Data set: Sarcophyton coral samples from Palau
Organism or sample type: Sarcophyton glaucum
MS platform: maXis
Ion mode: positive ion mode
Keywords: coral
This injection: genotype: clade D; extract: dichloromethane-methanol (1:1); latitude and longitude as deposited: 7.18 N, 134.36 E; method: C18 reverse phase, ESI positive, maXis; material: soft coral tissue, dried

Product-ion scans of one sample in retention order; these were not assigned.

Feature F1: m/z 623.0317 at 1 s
ProductMz: 289.930; 331.943; 351.951; 393.963; 413.969; 415.966; 455.982; 457.977; 475.989; 477.985; 540.004; 541.007; 558.015; 623.032
RelativeIntensity: 5; 11; 9; 18; 11; 11; 16; 6; 20; 34; 86; 9; 28; 100

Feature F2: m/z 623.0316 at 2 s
ProductMz: 289.930; 331.943; 351.950; 393.963; 413.970; 415.966; 455.982; 457.978; 475.990; 477.984; 540.004; 541.006; 558.015; 623.032
RelativeIntensity: 5; 10; 7; 18; 13; 12; 16; 6; 17; 32; 84; 9; 29; 100

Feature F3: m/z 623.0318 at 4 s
ProductMz: 289.929; 331.943; 351.951; 393.963; 413.970; 415.965; 455.982; 457.978; 475.989; 477.985; 540.004; 541.005; 558.015; 623.032
RelativeIntensity: 5; 10; 7; 19; 10; 11; 17; 5; 20; 33; 83; 10; 27; 100

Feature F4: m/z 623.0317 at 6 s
ProductMz: 289.930; 331.943; 351.950; 393.961; 413.970; 415.965; 455.982; 457.978; 475.989; 477.984; 540.004; 541.007; 558.015; 623.032
RelativeIntensity: 6; 11; 8; 22; 14; 13; 19; 6; 20; 36; 91; 8; 30; 100

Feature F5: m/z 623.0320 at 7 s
ProductMz: 289.929; 331.943; 351.950; 393.962; 413.970; 415.966; 455.983; 457.978; 475.989; 477.985; 540.003; 541.008; 558.016; 623.032
RelativeIntensity: 6; 9; 7; 18; 11; 11; 16; 5; 18; 32; 85; 9; 26; 100

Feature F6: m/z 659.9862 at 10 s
ProductMz: 325.208; 326.200; 327.218; 339.183; 340.186; 341.197; 342.202; 343.177; 343.210; 345.235; 355.178; 355.218; 356.184; 357.192
RelativeIntensity: 13; 7; 14; 46; 24; 100; 18; 8; 23; 12; 40; 12; 18; 26

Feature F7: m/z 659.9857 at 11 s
ProductMz: 325.201; 327.216; 339.181; 340.181; 341.197; 342.204; 343.212; 344.216; 355.176; 355.214; 356.181; 357.199; 358.195; 622.031
RelativeIntensity: 8; 16; 68; 11; 100; 42; 32; 10; 31; 32; 8; 19; 9; 8

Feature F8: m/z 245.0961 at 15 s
ProductMz: 137.043; 150.052; 151.060; 155.055; 168.065; 184.062; 185.069; 186.078; 187.081; 198.059; 199.088; 209.072; 230.071; 245.096
RelativeIntensity: 32; 17; 8; 9; 7; 23; 7; 100; 8; 9; 8; 11; 30; 44

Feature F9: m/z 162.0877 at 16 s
ProductMz: 58.027; 60.989; 84.994; 86.061; 102.059; 103.007; 103.062; 114.062; 115.031; 116.078; 130.058; 146.055; 160.068; 162.088
RelativeIntensity: 1; 2; 2; 1; 21; 2; 2; 1; 1; 9; 3; 1; 2; 100

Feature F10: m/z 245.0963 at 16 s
ProductMz: 137.043; 138.050; 150.053; 151.060; 155.056; 163.062; 168.065; 184.062; 186.078; 187.081; 199.087; 209.073; 230.071; 245.096
RelativeIntensity: 31; 9; 21; 7; 8; 9; 7; 23; 100; 7; 7; 14; 29; 42

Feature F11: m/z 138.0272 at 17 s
ProductMz: 65.000; 77.998; 79.004; 80.013; 92.015; 93.023; 94.031; 95.035; 96.011; 110.004; 110.029; 125.018; 136.012; 138.027
RelativeIntensity: 5; 13; 6; 2; 36; 18; 54; 4; 11; 4; 15; 2; 3; 100

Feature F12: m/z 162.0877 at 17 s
ProductMz: 60.038; 60.989; 84.994; 88.038; 102.058; 103.006; 103.061; 105.038; 115.030; 116.077; 130.061; 144.057; 160.074; 162.087
RelativeIntensity: 3; 3; 2; 3; 25; 4; 3; 2; 3; 7; 2; 2; 5; 100

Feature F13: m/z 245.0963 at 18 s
ProductMz: 136.035; 137.043; 150.053; 151.059; 155.055; 163.061; 168.064; 184.062; 185.066; 186.078; 187.080; 209.072; 230.072; 245.096
RelativeIntensity: 5; 30; 19; 9; 5; 5; 9; 22; 7; 100; 8; 7; 30; 43

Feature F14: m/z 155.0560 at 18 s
ProductMz: 68.011; 95.027; 109.044; 110.052; 111.057; 137.042; 155.056
RelativeIntensity: 8; 23; 100; 64; 6; 8; 45

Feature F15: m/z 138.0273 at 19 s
ProductMz: 65.000; 77.998; 79.005; 80.014; 92.015; 93.023; 94.031; 95.035; 96.011; 97.014; 110.028; 111.033; 136.009; 138.027
RelativeIntensity: 4; 13; 8; 3; 38; 13; 51; 6; 8; 2; 13; 2; 2; 100

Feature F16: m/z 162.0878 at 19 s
ProductMz: 91.019; 102.058; 115.023; 116.031; 116.077; 117.035; 128.021; 130.055; 143.046; 144.054; 145.038; 145.058; 155.035; 162.088
RelativeIntensity: 4; 16; 18; 5; 13; 9; 4; 6; 30; 86; 4; 11; 6; 100

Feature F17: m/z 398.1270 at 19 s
ProductMz: 115.930; 146.033; 148.022; 162.030; 163.035; 164.046; 165.049; 175.015; 176.047; 177.056; 190.028; 325.105; 381.103; 398.129
RelativeIntensity: 6; 12; 6; 56; 6; 100; 11; 6; 15; 9; 9; 9; 14; 6

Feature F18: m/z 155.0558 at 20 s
ProductMz: 95.026; 109.045; 110.052; 111.057; 137.043; 155.056
RelativeIntensity: 25; 100; 59; 7; 11; 45

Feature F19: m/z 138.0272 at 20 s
ProductMz: 64.999; 77.997; 79.006; 80.014; 92.015; 93.023; 94.031; 95.037; 96.011; 110.029; 138.028
RelativeIntensity: 5; 8; 9; 3; 43; 20; 72; 6; 6; 11; 100

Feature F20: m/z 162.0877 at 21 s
ProductMz: 84.923; 97.958; 102.061; 116.077; 117.041; 144.055; 155.034; 160.071; 162.088
RelativeIntensity: 5; 4; 9; 7; 6; 10; 4; 6; 100

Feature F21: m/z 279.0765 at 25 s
ProductMz: 92.016; 95.027; 108.012; 110.028; 122.041; 124.057; 125.061; 155.986; 186.010; 204.023; 205.024; 213.093; 214.096; 279.076
RelativeIntensity: 26; 4; 55; 4; 10; 100; 8; 50; 40; 57; 4; 17; 4; 17

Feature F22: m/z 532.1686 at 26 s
ProductMz: 146.032; 162.030; 164.046; 165.050; 172.016; 176.047; 177.054; 190.027; 323.042; 324.078; 325.108; 326.111; 353.109; 381.100
RelativeIntensity: 11; 49; 100; 9; 8; 22; 9; 8; 7; 12; 26; 10; 7; 45

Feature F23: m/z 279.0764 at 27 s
ProductMz: 92.015; 95.026; 108.013; 109.016; 122.041; 123.049; 124.057; 125.060; 155.986; 156.989; 186.011; 204.023; 213.093; 279.076
RelativeIntensity: 29; 7; 65; 4; 11; 4; 100; 6; 47; 4; 31; 49; 22; 12

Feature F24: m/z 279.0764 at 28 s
ProductMz: 65.000; 92.015; 93.020; 108.013; 109.015; 122.042; 124.057; 125.060; 155.986; 186.010; 204.024; 205.027; 213.094; 279.076
RelativeIntensity: 4; 32; 3; 70; 3; 11; 100; 7; 43; 22; 43; 4; 16; 8

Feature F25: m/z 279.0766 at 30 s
ProductMz: 84.925; 92.016; 95.026; 98.063; 108.013; 122.041; 124.057; 125.061; 155.985; 186.011; 204.023; 205.021; 213.092; 279.076
RelativeIntensity: 8; 33; 7; 4; 64; 11; 100; 6; 47; 42; 45; 7; 22; 14

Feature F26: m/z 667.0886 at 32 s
ProductMz: 325.199; 337.165; 339.186; 353.198; 354.197; 355.176; 355.217; 540.013; 558.025; 622.029; 623.029
RelativeIntensity: 3; 5; 6; 23; 4; 10; 8; 4; 4; 100; 13

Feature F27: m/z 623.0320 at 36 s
ProductMz: 289.930; 331.943; 351.949; 393.962; 413.970; 415.965; 455.983; 457.978; 475.989; 477.984; 540.004; 541.007; 558.014; 623.032
RelativeIntensity: 6; 9; 7; 18; 11; 11; 16; 7; 17; 34; 88; 9; 28; 100

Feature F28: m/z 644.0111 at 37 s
ProductMz: 323.102; 323.188; 325.199; 326.203; 327.217; 328.219; 329.209; 339.181; 341.199; 518.786; 582.008; 602.019; 622.028; 644.012
RelativeIntensity: 4; 4; 35; 6; 100; 11; 4; 26; 30; 4; 7; 20; 10; 37

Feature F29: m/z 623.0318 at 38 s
ProductMz: 289.930; 331.942; 351.950; 393.962; 413.970; 415.965; 455.983; 457.979; 475.990; 477.985; 540.004; 541.006; 558.015; 623.032
RelativeIntensity: 5; 11; 7; 18; 12; 13; 18; 5; 18; 32; 86; 10; 27; 100

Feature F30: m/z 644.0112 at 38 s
ProductMz: 325.203; 326.206; 327.218; 328.224; 329.232; 339.181; 340.188; 341.197; 342.198; 343.220; 406.454; 602.024; 622.018; 644.010
RelativeIntensity: 57; 15; 100; 21; 4; 44; 8; 40; 9; 6; 4; 20; 4; 59
